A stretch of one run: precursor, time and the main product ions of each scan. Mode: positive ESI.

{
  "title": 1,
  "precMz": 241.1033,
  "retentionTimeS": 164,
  "ms2": [[241.1052, 100], [146.0677, 40], [163.0700, 27], [201.0794, 25], [219.0902, 24], [223.1474, 24], [133.0667, 23], [139.0065, 23], [211.1207, 23], [196.0929, 22], [220.0957, 22], [222.0932, 22], [223.0945, 22], [165.0890, 21]]
}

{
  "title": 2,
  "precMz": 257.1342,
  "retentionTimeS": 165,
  "ms2": [[257.1348, 100], [197.0771, 14], [239.0930, 14], [227.0919, 11], [207.0982, 10], [221.0858, 10], [195.0241, 10], [219.0546, 9], [179.0319, 9], [111.0400, 9], [188.0967, 9], [217.0737, 9], [235.0704, 9], [230.1251, 8]]
}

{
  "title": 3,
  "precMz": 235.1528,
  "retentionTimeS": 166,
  "ms2": [[125.0966, 100], [143.1064, 75], [217.0619, 51], [217.1374, 44], [227.1009, 36], [199.0555, 33], [219.1039, 32], [174.0684, 28], [203.0937, 25], [107.0478, 25], [193.0806, 24], [204.0962, 24], [212.0914, 24], [216.1013, 24]]
}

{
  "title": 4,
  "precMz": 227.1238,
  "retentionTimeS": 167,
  "ms2": [[227.1259, 100], [209.1525, 16], [204.1359, 8], [157.0722, 7], [213.1506, 7], [153.1017, 6], [164.0730, 6], [109.1022, 6], [196.0899, 6], [224.0578, 6], [183.1001, 6], [185.0996, 6], [219.9420, 6], [210.1134, 6]]
}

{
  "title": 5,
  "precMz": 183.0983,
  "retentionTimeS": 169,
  "ms2": [[183.0995, 100], [123.0414, 14], [159.0716, 12], [161.9840, 12], [160.0743, 11], [156.0762, 11], [171.0307, 11], [132.0492, 10], [157.8640, 10], [142.0618, 10], [125.9845, 9], [133.0574, 9], [97.9726, 9], [137.0983, 9]]
}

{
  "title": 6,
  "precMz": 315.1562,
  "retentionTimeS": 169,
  "ms2": [[279.1376, 100], [211.0743, 71], [315.1553, 53], [120.0789, 27], [212.0760, 27], [280.1425, 27], [305.1062, 27], [313.1524, 25], [237.0894, 21], [225.0868, 20], [297.1434, 20], [115.0412, 20], [241.0872, 19], [281.1761, 16]]
}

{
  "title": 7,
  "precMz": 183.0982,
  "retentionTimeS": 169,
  "ms2": [[183.0977, 100], [142.0629, 33], [160.0715, 31], [110.0732, 31], [141.9550, 26], [150.0658, 19], [141.0456, 16], [159.9628, 15], [181.0587, 15], [155.0360, 14], [167.1024, 14], [95.0463, 14], [136.0702, 14], [129.0318, 13]]
}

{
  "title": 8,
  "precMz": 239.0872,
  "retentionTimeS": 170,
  "ms2": [[239.0881, 100], [181.0855, 13], [188.0857, 9], [174.0770, 9], [135.1131, 8], [224.0847, 8], [165.0925, 8], [99.0471, 7], [230.1281, 7], [159.1066, 7], [207.1297, 7], [121.0389, 7], [228.0977, 7], [161.0708, 7]]
}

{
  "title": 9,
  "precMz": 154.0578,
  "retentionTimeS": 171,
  "ms2": [[154.0583, 100], [127.0343, 27], [115.0283, 22], [92.9690, 20], [146.0291, 20], [151.0523, 18], [109.0648, 17], [152.0569, 16], [112.0741, 15], [126.9714, 15], [137.0959, 15], [129.0430, 13], [149.1869, 13], [109.0981, 12]]
}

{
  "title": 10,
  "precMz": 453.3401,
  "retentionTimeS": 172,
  "ms2": [[453.3416, 100], [451.2487, 65], [435.3322, 42], [181.0471, 32], [209.1653, 26], [343.1001, 25], [397.2459, 24], [329.0974, 24], [111.0798, 22], [349.1391, 22], [437.2242, 22], [149.0946, 21], [291.1111, 21], [436.3216, 21]]
}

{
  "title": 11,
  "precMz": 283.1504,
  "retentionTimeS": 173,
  "ms2": [[283.1497, 100], [123.0410, 83], [144.0732, 79], [225.1109, 75], [183.0970, 67], [267.1686, 65], [281.1340, 60], [207.1039, 60], [126.1006, 55], [237.1551, 48], [256.0760, 45], [273.1198, 40], [196.0789, 40], [232.9991, 40]]
}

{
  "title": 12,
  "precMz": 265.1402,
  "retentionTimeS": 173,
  "ms2": [[265.1414, 100], [249.1140, 52], [169.0892, 13], [254.0799, 13], [135.1177, 13], [249.1488, 13], [107.0498, 13], [202.1022, 12], [93.0669, 11], [247.1374, 11], [178.0638, 11], [124.0395, 11], [122.1054, 10], [244.1417, 10]]
}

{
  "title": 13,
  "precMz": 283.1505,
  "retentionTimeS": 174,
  "ms2": [[283.1495, 100], [123.0441, 67], [205.1238, 28], [181.0449, 26], [89.0579, 25], [225.1171, 23], [267.1703, 22], [188.1032, 21], [237.0417, 19], [275.1747, 18], [210.1135, 17], [263.1144, 17], [203.1306, 17], [215.0464, 17]]
}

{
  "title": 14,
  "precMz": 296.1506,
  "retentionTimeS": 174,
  "ms2": [[296.1524, 100], [257.2436, 34], [181.0414, 33], [102.0642, 25], [137.0563, 25], [133.0597, 24], [277.1169, 24], [178.1010, 24], [275.0955, 24], [133.0860, 23], [181.0620, 22], [209.9145, 21], [95.0822, 21], [177.1084, 21]]
}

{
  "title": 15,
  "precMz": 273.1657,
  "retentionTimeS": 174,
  "ms2": [[273.1677, 100], [191.0478, 15], [174.9965, 9], [166.0544, 9], [130.0692, 8], [228.1007, 8], [232.0977, 8], [257.1441, 8], [263.0799, 8], [133.0876, 8], [155.0311, 8], [164.0564, 8], [191.1084, 8], [212.1291, 8]]
}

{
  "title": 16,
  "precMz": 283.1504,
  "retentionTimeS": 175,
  "ms2": [[181.0518, 100], [283.1499, 84], [265.1403, 31], [111.1217, 26], [188.0802, 26], [201.0031, 26], [110.0690, 25], [273.1053, 24], [196.0705, 24], [137.0563, 23], [164.0905, 23], [211.0926, 23], [265.0711, 23], [276.7915, 23]]
}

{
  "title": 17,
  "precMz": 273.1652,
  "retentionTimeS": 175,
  "ms2": [[273.1666, 100], [263.0717, 21], [130.0851, 14], [222.0248, 13], [181.0497, 13], [200.0815, 12], [164.0472, 12], [143.0050, 12], [157.1296, 12], [177.0561, 11], [232.0947, 11], [168.0582, 11], [237.1152, 11], [209.0733, 11]]
}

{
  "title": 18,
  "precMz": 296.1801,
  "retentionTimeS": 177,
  "ms2": [[139.0491, 100], [133.0852, 77], [177.1097, 69], [155.0968, 65], [89.0581, 57], [181.0487, 54], [80.0527, 51], [124.0794, 46], [284.0685, 45], [279.1340, 45], [102.0642, 44], [164.1042, 30], [87.0447, 28], [168.1069, 28]]
}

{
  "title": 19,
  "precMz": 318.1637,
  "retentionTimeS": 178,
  "ms2": [[318.1656, 100], [133.0842, 36], [305.0964, 18], [258.0724, 17], [177.0550, 16], [89.0583, 15], [177.1080, 14], [241.0924, 14], [296.0938, 14], [225.1166, 13], [242.1152, 12], [270.0551, 11], [302.1506, 11], [301.1008, 10]]
}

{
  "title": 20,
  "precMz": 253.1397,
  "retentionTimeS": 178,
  "ms2": [[253.1405, 100], [193.0695, 11], [189.1297, 11], [209.0791, 10], [241.1067, 10], [213.1215, 9], [235.1365, 9], [142.0948, 9], [207.0977, 9], [224.1204, 9], [99.0784, 9], [195.0546, 8], [243.1196, 8], [188.0938, 8]]
}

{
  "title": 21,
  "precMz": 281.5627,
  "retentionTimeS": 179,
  "ms2": [[181.0485, 100], [245.1386, 37], [156.0909, 29], [194.0497, 29], [246.1483, 29], [270.0515, 27], [141.0175, 26], [235.0145, 26], [97.1014, 26], [221.1212, 26], [245.9985, 25], [280.0516, 25], [265.2493, 25], [137.0583, 24]]
}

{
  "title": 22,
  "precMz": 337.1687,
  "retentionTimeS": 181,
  "ms2": [[337.1690, 100], [315.1541, 32], [329.1859, 19], [182.0779, 16], [93.0785, 14], [329.6937, 12], [210.1136, 12], [195.0880, 12], [174.0710, 12], [271.1290, 12], [134.0856, 11], [235.0024, 10], [300.0890, 10], [156.0712, 10]]
}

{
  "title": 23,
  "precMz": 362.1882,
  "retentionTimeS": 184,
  "ms2": [[362.1911, 100], [137.0583, 8], [360.1881, 5], [133.0849, 5], [89.0594, 4], [295.1330, 4], [189.0889, 3], [327.1635, 3], [319.1232, 3], [133.0630, 3], [181.0857, 3], [351.7007, 3], [309.1992, 2], [187.0892, 2]]
}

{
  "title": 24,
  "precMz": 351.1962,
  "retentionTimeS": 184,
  "ms2": [[89.0577, 100], [166.0904, 73], [310.0875, 72], [144.0743, 65], [188.1016, 56], [177.1139, 41], [210.1155, 40], [133.0842, 37], [328.0909, 29], [177.1182, 28], [254.1404, 27], [201.0075, 22], [191.0025, 17], [198.0528, 17]]
}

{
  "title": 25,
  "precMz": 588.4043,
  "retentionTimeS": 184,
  "ms2": [[588.4059, 100], [301.0967, 15], [438.1949, 11], [286.1351, 11], [307.1056, 10], [285.1324, 9], [429.2341, 9], [408.1934, 9], [417.7258, 9], [406.1413, 9], [218.0514, 8], [283.0717, 8], [320.1087, 8], [185.0792, 8]]
}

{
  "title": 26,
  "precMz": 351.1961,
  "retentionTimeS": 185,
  "ms2": [[310.0886, 100], [133.0838, 24], [319.0971, 24], [144.0771, 21], [328.1050, 20], [193.0399, 19], [166.0888, 18], [191.1057, 18], [177.1136, 17], [310.1846, 15], [89.0580, 15], [235.0971, 13], [329.0978, 12], [280.0760, 12]]
}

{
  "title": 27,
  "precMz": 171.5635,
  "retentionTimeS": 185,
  "ms2": [[169.0604, 100], [160.0577, 64], [131.0005, 26], [130.0071, 26], [148.0127, 22], [132.0027, 21], [115.0626, 19], [111.0065, 17], [145.0616, 17], [107.0911, 17], [109.0982, 17], [91.0562, 17], [155.0579, 16], [161.0455, 16]]
}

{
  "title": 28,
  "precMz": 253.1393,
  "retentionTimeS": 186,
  "ms2": [[253.1403, 100], [204.0963, 7], [131.0563, 7], [123.0640, 6], [230.1022, 6], [232.1039, 6], [207.0611, 6], [207.0967, 6], [247.0862, 6], [224.1057, 5], [227.0920, 5], [234.0759, 5], [244.9946, 5], [120.0644, 5]]
}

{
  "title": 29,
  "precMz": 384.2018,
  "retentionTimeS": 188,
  "ms2": [[384.2032, 100], [89.0571, 6], [124.0773, 5], [177.1138, 5], [111.0428, 5], [310.0872, 5], [146.0965, 5], [201.0043, 5], [133.0836, 5], [319.0867, 4], [219.0134, 4], [249.1449, 4], [317.0572, 4], [267.1226, 4]]
}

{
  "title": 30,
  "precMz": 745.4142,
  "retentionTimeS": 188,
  "ms2": [[745.4180, 100], [419.1643, 3], [609.6746, 3], [601.6812, 3], [138.0647, 3], [551.1636, 3], [332.1048, 3], [221.0859, 3], [528.8820, 2], [257.1091, 2], [577.1819, 2], [588.1187, 2], [623.6807, 2], [367.2251, 2]]
}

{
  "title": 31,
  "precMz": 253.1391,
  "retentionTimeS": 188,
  "ms2": [[253.1401, 100], [124.0507, 15], [180.0800, 15], [239.1300, 13], [162.0777, 12], [237.0143, 11], [201.0907, 10], [176.0777, 10], [213.0490, 10], [189.0916, 10], [131.0813, 9], [129.0499, 9], [229.0727, 9], [149.0898, 9]]
}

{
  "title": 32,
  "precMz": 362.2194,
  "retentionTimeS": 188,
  "ms2": [[133.0835, 100], [177.1124, 67], [89.0586, 51], [199.1240, 47], [235.0879, 34], [319.8594, 25], [137.0820, 23], [135.1200, 22], [221.1374, 22], [228.0827, 22], [262.1363, 22], [288.1301, 21], [155.0948, 21], [111.0736, 21]]
}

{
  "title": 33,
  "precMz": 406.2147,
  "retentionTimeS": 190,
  "ms2": [[406.2184, 100], [133.0844, 7], [310.0889, 5], [395.2247, 5], [177.1113, 4], [184.0032, 4], [395.7225, 3], [391.2105, 3], [404.2405, 3], [276.1531, 3], [89.0579, 3], [254.1421, 3], [137.0564, 3], [276.0671, 3]]
}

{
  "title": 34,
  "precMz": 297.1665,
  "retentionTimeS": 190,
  "ms2": [[297.1656, 100], [155.1180, 14], [202.0543, 14], [200.1267, 14], [215.0028, 13], [87.0467, 13], [131.1065, 13], [161.0634, 13], [173.0565, 13], [187.0801, 13], [278.1543, 13], [139.0512, 12], [281.7774, 12], [236.9746, 12]]
}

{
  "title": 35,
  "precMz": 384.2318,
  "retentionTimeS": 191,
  "ms2": [[133.0839, 100], [221.1361, 64], [177.1126, 64], [364.2101, 52], [155.0971, 51], [87.0454, 50], [382.2242, 41], [311.1479, 39], [89.0590, 39], [190.1138, 39], [122.0637, 36], [116.0832, 32], [378.1635, 30], [358.1554, 29]]
}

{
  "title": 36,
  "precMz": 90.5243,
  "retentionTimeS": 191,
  "ms2": [[88.0218, 100], [79.0159, 37], [87.9981, 20]]
}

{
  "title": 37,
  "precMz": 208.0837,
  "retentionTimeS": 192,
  "ms2": [[189.1174, 100], [208.0853, 100], [125.0965, 62], [145.0268, 50], [199.0646, 49], [165.0199, 48], [177.0564, 42], [191.0676, 41], [171.0987, 39], [133.1010, 35], [97.1019, 32], [135.0788, 32], [190.1142, 32], [125.8929, 31]]
}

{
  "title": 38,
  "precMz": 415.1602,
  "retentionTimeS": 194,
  "ms2": [[415.1631, 100], [89.0600, 94], [133.0860, 77], [177.1125, 72], [245.0696, 72], [188.1049, 52], [221.1385, 45], [232.1313, 44], [324.1173, 42], [263.0753, 41], [161.0532, 39], [211.0912, 39], [227.0598, 38], [413.2069, 36]]
}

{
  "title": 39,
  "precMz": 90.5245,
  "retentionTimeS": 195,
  "ms2": [[88.0227, 100], [79.0175, 78], [88.5197, 68], [90.5271, 57], [89.0016, 54], [81.5184, 23]]
}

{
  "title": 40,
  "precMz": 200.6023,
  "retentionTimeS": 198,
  "ms2": [[113.9912, 100], [155.9816, 100], [188.0506, 97], [83.0837, 93], [179.0585, 92], [91.0485, 90], [162.0472, 89], [176.9809, 89], [95.0803, 86], [137.0610, 83], [159.0615, 83], [122.0790, 82], [179.2130, 82], [181.0989, 81]]
}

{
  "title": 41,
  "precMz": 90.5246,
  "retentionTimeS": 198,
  "ms2": [[88.0217, 100], [79.0178, 45], [78.9955, 24], [74.9294, 23]]
}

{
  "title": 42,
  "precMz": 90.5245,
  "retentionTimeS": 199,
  "ms2": [[88.0217, 100], [90.5251, 74], [79.5164, 63], [79.0182, 60], [88.7014, 14]]
}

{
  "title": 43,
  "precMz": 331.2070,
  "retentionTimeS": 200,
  "ms2": [[331.2068, 100], [245.0753, 13], [184.0812, 13], [232.9960, 13], [238.0810, 12], [328.7220, 12], [218.1011, 11], [182.0585, 11], [105.0290, 11], [329.2202, 11], [253.0878, 11], [299.1116, 11], [319.0516, 11], [308.0567, 10]]
}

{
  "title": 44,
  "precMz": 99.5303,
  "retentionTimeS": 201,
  "ms2": [[88.0036, 100], [79.9945, 83], [88.0223, 77], [79.0202, 74], [91.0048, 69], [97.9997, 67], [98.0155, 32], [97.0269, 15]]
}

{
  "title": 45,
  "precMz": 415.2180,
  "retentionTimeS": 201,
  "ms2": [[233.0772, 100], [234.0803, 15], [205.1339, 15], [401.7569, 13], [400.1986, 12], [181.0533, 12], [413.2190, 12], [138.0647, 11], [287.1645, 10], [335.1728, 10], [387.0191, 10], [412.7978, 10], [147.1133, 10], [187.0744, 10]]
}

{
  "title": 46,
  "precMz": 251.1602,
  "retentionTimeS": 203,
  "ms2": [[251.1602, 100], [219.0820, 37], [174.1395, 19], [247.1645, 19], [170.0639, 18], [149.0948, 17], [166.0058, 17], [113.0562, 16], [115.9610, 16], [225.1438, 15], [222.1971, 15], [88.0373, 15], [221.0890, 15], [189.1191, 14]]
}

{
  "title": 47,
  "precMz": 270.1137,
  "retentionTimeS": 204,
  "ms2": [[124.1217, 100], [128.0120, 94], [217.9427, 81], [125.0213, 80], [112.0199, 74], [130.0144, 73], [244.0580, 72], [193.0283, 71], [192.0865, 69], [262.1116, 69], [109.0587, 64], [189.1208, 64], [253.1216, 64], [183.1053, 63]]
}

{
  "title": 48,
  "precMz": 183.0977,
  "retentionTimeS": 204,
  "ms2": [[183.0971, 100], [160.0560, 25], [156.1365, 25], [150.0684, 19], [143.0550, 18], [160.0774, 15], [155.0647, 15], [159.0716, 15], [139.0487, 14], [159.0289, 14], [141.0554, 13], [100.0754, 13], [169.0608, 13], [137.1286, 13]]
}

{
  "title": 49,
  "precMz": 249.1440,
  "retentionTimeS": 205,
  "ms2": [[249.1467, 100], [227.1087, 13], [197.0807, 11], [229.1191, 10], [244.0889, 9], [143.1098, 9], [209.1138, 8], [227.0110, 8], [228.0948, 8], [112.0237, 8], [221.0652, 8], [234.1398, 8], [208.1421, 8], [229.0486, 8]]
}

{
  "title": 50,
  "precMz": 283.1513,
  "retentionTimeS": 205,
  "ms2": [[283.1538, 100], [223.1364, 43], [111.0870, 36], [196.0901, 33], [275.0791, 32], [200.1069, 31], [93.0727, 29], [184.1126, 29], [206.1199, 29], [90.0524, 29], [111.0274, 29], [116.0617, 29], [115.0754, 28], [249.1144, 28]]
}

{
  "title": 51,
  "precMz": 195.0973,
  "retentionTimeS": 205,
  "ms2": [[195.0944, 100], [137.0983, 25], [165.0634, 25], [149.0898, 25], [109.0982, 24], [177.0853, 20], [153.0944, 16], [167.0227, 15], [133.0850, 12], [187.0773, 9], [176.0856, 6]]
}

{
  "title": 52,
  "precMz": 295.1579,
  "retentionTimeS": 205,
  "ms2": [[277.1544, 100], [295.1608, 72], [121.0395, 28], [279.1454, 26], [211.0956, 22], [140.0455, 22], [233.0691, 22], [105.0332, 22], [248.9730, 21], [147.1110, 21], [159.0791, 20], [274.0872, 20], [255.2392, 20], [267.1068, 20]]
}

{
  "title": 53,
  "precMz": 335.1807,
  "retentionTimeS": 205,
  "ms2": [[335.1806, 100], [221.0749, 12], [313.0887, 11], [333.1668, 9], [254.0990, 8], [326.0899, 8], [157.1346, 8], [125.0569, 7], [192.1471, 7], [235.1642, 7], [113.0646, 7], [171.0827, 7], [268.0965, 7], [253.0722, 7]]
}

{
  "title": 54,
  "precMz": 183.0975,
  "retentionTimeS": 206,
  "ms2": [[183.0999, 100], [156.1415, 43], [159.9719, 33], [160.0536, 28], [143.9568, 26], [172.0682, 22], [141.0578, 21], [137.0541, 20], [108.0592, 19], [122.1034, 19], [161.0861, 19], [159.0612, 18], [165.1290, 18], [101.9498, 17]]
}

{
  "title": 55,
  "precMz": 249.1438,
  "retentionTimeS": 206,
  "ms2": [[249.1463, 100], [183.0057, 15], [81.0734, 13], [132.0402, 12], [161.0987, 12], [170.9657, 12], [239.0810, 12], [182.0699, 12], [215.1459, 11], [231.0168, 11], [97.0976, 11], [166.0648, 11], [195.1160, 11], [112.0827, 10]]
}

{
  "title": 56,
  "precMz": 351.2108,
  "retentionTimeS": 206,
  "ms2": [[351.2133, 100], [243.1447, 12], [235.0941, 11], [349.1961, 10], [267.0856, 9], [343.1744, 8], [167.0699, 8], [89.0561, 8], [190.1194, 7], [195.1049, 7], [111.0736, 7], [249.1648, 7], [258.0771, 7], [318.1960, 7]]
}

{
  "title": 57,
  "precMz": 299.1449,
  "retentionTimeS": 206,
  "ms2": [[299.1444, 100], [267.0972, 48], [257.2416, 43], [208.0728, 38], [229.0762, 32], [243.0610, 31], [123.0798, 28], [288.0593, 28], [284.1846, 28], [193.1391, 27], [265.1362, 27], [144.1140, 26], [195.1160, 26], [165.1326, 26]]
}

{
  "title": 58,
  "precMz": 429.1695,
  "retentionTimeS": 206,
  "ms2": [[429.1747, 100], [427.2172, 23], [213.0699, 22], [217.1078, 22], [307.6871, 20], [301.0899, 20], [413.2554, 19], [205.1079, 17], [210.1109, 17], [129.0703, 17], [289.1074, 16], [417.7219, 16], [413.1826, 16], [151.0721, 15]]
}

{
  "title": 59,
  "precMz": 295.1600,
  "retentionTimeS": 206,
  "ms2": [[295.1562, 100], [277.1563, 63], [121.0378, 26], [259.1506, 22], [278.1475, 21], [110.0733, 18], [167.1377, 17], [276.1266, 16], [196.1014, 15], [145.0113, 15], [201.1077, 14], [153.0853, 14], [235.0423, 14], [146.0990, 14]]
}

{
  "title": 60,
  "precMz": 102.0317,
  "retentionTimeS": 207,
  "ms2": [[88.0228, 100], [97.0268, 59], [79.0168, 37], [84.9599, 16], [98.0314, 16], [82.0204, 14], [80.0160, 14], [100.0855, 14], [100.0326, 12], [91.0275, 12], [79.9822, 6], [92.1152, 6], [86.0284, 5]]
}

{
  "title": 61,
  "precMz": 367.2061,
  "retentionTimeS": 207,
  "ms2": [[367.2099, 100], [365.1905, 83], [349.2031, 37], [309.1725, 37], [251.1233, 36], [365.1291, 35], [279.1310, 30], [346.6562, 29], [252.1298, 28], [272.1724, 25], [250.0169, 25], [300.0961, 24], [349.1953, 23], [191.0453, 22]]
}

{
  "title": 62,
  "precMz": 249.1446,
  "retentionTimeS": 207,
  "ms2": [[249.1448, 100], [148.0371, 20], [191.0627, 20], [241.8053, 19], [215.1663, 18], [117.0868, 18], [194.0915, 18], [203.0797, 17], [192.0838, 17], [151.0403, 17], [187.0257, 17], [235.1155, 17], [237.1033, 17], [204.0537, 16]]
}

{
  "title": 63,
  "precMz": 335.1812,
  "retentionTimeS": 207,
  "ms2": [[335.1826, 100], [167.0666, 23], [316.1862, 20], [311.1564, 19], [333.1633, 19], [174.0817, 17], [210.0330, 17], [138.0565, 17], [261.1298, 17], [207.1357, 16], [224.1237, 16], [329.2352, 16], [328.1779, 16], [147.0339, 16]]
}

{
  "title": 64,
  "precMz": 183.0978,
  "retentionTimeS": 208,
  "ms2": [[183.0999, 100], [165.1019, 70], [97.9703, 50], [170.0483, 40], [155.0684, 39], [160.0509, 39], [142.0595, 37], [156.1411, 36], [172.0865, 35], [95.0892, 35], [125.9845, 35], [151.0501, 35], [159.0491, 32], [138.1373, 31]]
}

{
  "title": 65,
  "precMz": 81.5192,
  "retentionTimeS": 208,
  "ms2": [[79.0153, 100], [79.5183, 38]]
}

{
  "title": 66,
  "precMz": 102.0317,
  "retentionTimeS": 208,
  "ms2": [[79.0165, 100], [88.0225, 93], [97.0270, 19], [91.0287, 17], [87.9944, 11], [80.0356, 11], [89.0265, 9], [100.0198, 7], [100.0347, 7], [91.9330, 7], [90.1148, 6], [99.8546, 4]]
}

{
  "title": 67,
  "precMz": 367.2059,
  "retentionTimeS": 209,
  "ms2": [[367.2075, 100], [365.1971, 53], [349.1960, 22], [365.1470, 20], [348.1795, 18], [251.1164, 17], [322.0845, 17], [247.0895, 17], [301.1728, 17], [168.0584, 16], [331.1374, 16], [147.1329, 15], [267.1265, 15], [127.0770, 14]]
}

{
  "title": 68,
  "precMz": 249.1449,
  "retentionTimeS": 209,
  "ms2": [[249.1460, 100], [180.0427, 27], [167.0665, 22], [225.1021, 21], [221.0949, 20], [229.0457, 17], [157.0998, 15], [217.0725, 15], [242.0474, 15], [129.0952, 14], [239.1025, 14], [159.0792, 14], [218.0397, 14], [229.1090, 14]]
}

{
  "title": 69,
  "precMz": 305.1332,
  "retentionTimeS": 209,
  "ms2": [[305.1359, 100], [193.1444, 41], [260.1477, 35], [245.0726, 31], [283.1856, 29], [86.0930, 25], [179.0001, 24], [134.0995, 24], [242.1558, 24], [241.0730, 23], [133.0966, 23], [203.0145, 23], [252.0571, 23], [277.1363, 23]]
}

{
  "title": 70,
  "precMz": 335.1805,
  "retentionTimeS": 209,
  "ms2": [[335.1836, 100], [137.0593, 70], [167.0704, 66], [333.1613, 47], [235.0972, 39], [333.2076, 31], [123.0445, 28], [99.0449, 28], [313.0867, 27], [114.0870, 27], [311.1459, 27], [243.1230, 26], [167.1077, 25], [213.1393, 25]]
}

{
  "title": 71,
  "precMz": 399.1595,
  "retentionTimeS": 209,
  "ms2": [[399.1631, 100], [207.0268, 20], [292.1236, 17], [253.0977, 17], [206.9610, 15], [241.1274, 15], [273.9450, 15], [233.0723, 14], [133.0621, 14], [149.0875, 14], [211.0616, 14], [256.1623, 14], [231.1184, 13], [243.1323, 13]]
}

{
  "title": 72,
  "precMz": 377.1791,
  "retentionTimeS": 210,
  "ms2": [[359.1736, 100], [213.1105, 98], [231.1227, 51], [203.0916, 49], [185.0821, 37], [360.1668, 36], [337.1615, 31], [249.1472, 28], [110.0696, 27], [220.1016, 27], [263.1275, 24], [355.4074, 24], [141.1027, 24], [149.0899, 24]]
}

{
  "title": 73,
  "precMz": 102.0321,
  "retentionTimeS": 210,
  "ms2": [[88.0215, 100], [79.0167, 39], [97.0266, 35], [84.9623, 18], [84.9427, 14], [100.0326, 14], [98.0274, 13], [80.0177, 11], [91.0227, 11], [102.0321, 11], [92.0923, 7]]
}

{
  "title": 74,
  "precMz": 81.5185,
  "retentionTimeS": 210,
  "ms2": [[79.0158, 100]]
}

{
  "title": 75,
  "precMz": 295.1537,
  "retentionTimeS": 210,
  "ms2": [[295.1526, 100], [279.1410, 54], [279.1908, 31], [277.1448, 30], [159.0867, 26], [245.0819, 25], [251.1061, 25], [155.0510, 25], [211.0789, 24], [223.0790, 24], [243.1105, 24], [197.1145, 23], [277.1111, 23], [258.1601, 23]]
}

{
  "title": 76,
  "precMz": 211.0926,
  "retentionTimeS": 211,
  "ms2": [[211.0929, 100], [149.0589, 52], [125.9901, 32], [139.1074, 24], [193.1222, 24], [179.0320, 23], [178.9974, 22], [93.0727, 21], [171.0801, 21], [153.0883, 20], [102.9671, 19], [192.0931, 19], [124.0441, 19], [153.0231, 19]]
}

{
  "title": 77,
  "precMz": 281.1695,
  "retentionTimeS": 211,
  "ms2": [[281.1700, 100], [223.1415, 69], [240.8073, 47], [250.1269, 44], [262.1550, 43], [267.1166, 41], [235.0912, 38], [109.0441, 36], [238.9855, 36], [105.0373, 36], [259.1075, 36], [152.1111, 35], [245.1174, 34], [155.1179, 33]]
}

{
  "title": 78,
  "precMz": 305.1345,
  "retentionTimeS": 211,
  "ms2": [[137.0603, 100], [193.1394, 78], [205.0812, 50], [135.1201, 47], [262.1470, 40], [182.0726, 39], [211.1101, 39], [247.1707, 39], [289.1463, 39], [277.0898, 38], [285.0977, 38], [164.1570, 38], [271.0538, 38], [277.1461, 37]]
}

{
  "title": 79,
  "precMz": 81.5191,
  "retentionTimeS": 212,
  "ms2": [[79.0178, 100], [79.5128, 30], [77.3379, 22]]
}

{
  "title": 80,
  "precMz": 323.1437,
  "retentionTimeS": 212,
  "ms2": [[323.1453, 100], [321.1269, 15], [321.1781, 14], [296.8327, 12], [122.0702, 12], [147.0433, 10], [143.1049, 9], [174.9700, 9], [166.0799, 9], [254.0512, 9], [307.1003, 9], [321.2273, 9], [88.0353, 9], [213.1185, 9]]
}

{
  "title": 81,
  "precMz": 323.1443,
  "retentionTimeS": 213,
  "ms2": [[323.1467, 100], [321.1707, 14], [314.6588, 6], [278.1340, 5], [251.1609, 5], [155.1103, 5], [282.1112, 5], [169.0788, 5], [167.1049, 5], [220.0837, 5], [257.0706, 5], [321.0847, 5], [173.1033, 5], [199.0412, 5]]
}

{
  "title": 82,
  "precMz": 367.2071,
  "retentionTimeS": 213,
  "ms2": [[367.2095, 100], [365.1927, 86], [165.0709, 54], [365.1381, 52], [321.6913, 39], [176.1119, 37], [149.0978, 37], [270.0943, 36], [195.0740, 34], [109.0627, 33], [159.0865, 33], [212.0942, 33], [334.2151, 33], [225.0718, 32]]
}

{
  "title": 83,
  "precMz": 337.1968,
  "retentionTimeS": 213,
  "ms2": [[337.1949, 100], [320.1822, 24], [335.1763, 18], [110.0648, 17], [120.0893, 17], [139.0744, 16], [222.0782, 14], [223.0978, 14], [267.1553, 14], [308.0358, 14], [203.0652, 14], [145.0998, 14], [307.1911, 14], [100.0793, 13]]
}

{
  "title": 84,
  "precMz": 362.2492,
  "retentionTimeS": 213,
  "ms2": [[283.1009, 100], [326.2315, 100], [308.2238, 74], [344.2550, 71], [249.1456, 64], [362.2476, 62], [345.1887, 60], [344.6982, 56], [348.1840, 54], [332.0937, 53], [159.0538, 50], [228.1337, 50], [181.0453, 48], [314.1189, 47]]
}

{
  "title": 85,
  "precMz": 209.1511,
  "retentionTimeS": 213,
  "ms2": [[209.1526, 100], [165.1270, 66], [149.1279, 34], [99.0434, 30], [98.0608, 21], [200.1264, 21], [156.0785, 20], [179.0630, 20], [139.1119, 19], [151.1086, 19], [167.0071, 19], [109.0627, 19], [191.0698, 19], [125.0924, 18]]
}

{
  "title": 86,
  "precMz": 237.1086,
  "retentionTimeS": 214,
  "ms2": [[237.1089, 100], [207.0985, 14], [207.0755, 8], [195.1272, 8], [169.0514, 7], [221.1216, 7], [209.0874, 7], [180.0935, 7], [89.0655, 7], [176.0778, 7], [205.0158, 7], [194.0833, 7], [227.0712, 7], [218.0838, 6]]
}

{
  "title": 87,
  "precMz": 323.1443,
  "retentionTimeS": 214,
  "ms2": [[253.1357, 100], [247.0613, 58], [196.0735, 51], [246.1394, 51], [256.9051, 51], [209.1158, 50], [293.9770, 50], [249.1491, 49], [251.8992, 49], [201.1360, 48], [242.0691, 47], [309.0676, 47], [193.1196, 46], [321.1702, 46]]
}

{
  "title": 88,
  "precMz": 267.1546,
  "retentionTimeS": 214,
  "ms2": [[258.0771, 100], [153.0995, 64], [174.0765, 60], [107.0877, 58], [127.0726, 54], [156.1061, 54], [157.0026, 54], [188.0832, 53], [208.0791, 52], [225.0483, 52], [205.0614, 51], [85.0583, 48], [129.0590, 45], [231.0622, 45]]
}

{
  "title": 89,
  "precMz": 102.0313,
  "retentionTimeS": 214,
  "ms2": [[88.0219, 100], [79.0161, 43], [97.0291, 33], [91.0254, 26], [100.0297, 10], [82.0206, 9], [84.9574, 6]]
}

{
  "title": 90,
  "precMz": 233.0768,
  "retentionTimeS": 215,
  "ms2": [[201.1473, 100], [207.0784, 100], [208.9372, 99], [158.0667, 96], [132.0356, 95], [127.0770, 92], [136.0587, 89], [215.0700, 85], [214.1225, 82], [151.0673, 78], [192.1390, 78], [194.0860, 78], [139.0511, 77], [150.0246, 77]]
}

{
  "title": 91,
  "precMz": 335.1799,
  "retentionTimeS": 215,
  "ms2": [[335.1839, 100], [229.0729, 28], [279.1843, 26], [225.0513, 26], [159.0591, 25], [305.6657, 24], [151.1089, 24], [256.1018, 24], [333.1663, 24], [325.2964, 22], [155.1056, 22], [294.1579, 21], [314.1617, 21], [123.0818, 21]]
}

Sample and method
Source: Homo sapiens
Instrument: maXis
Study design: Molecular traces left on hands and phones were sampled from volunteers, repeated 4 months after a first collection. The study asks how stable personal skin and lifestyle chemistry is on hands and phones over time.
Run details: extract: ethanol-water (1:1); material: hand skin swab; time: 4 months after first collection (Time2); method: maXis Impact, ESI positive
Title: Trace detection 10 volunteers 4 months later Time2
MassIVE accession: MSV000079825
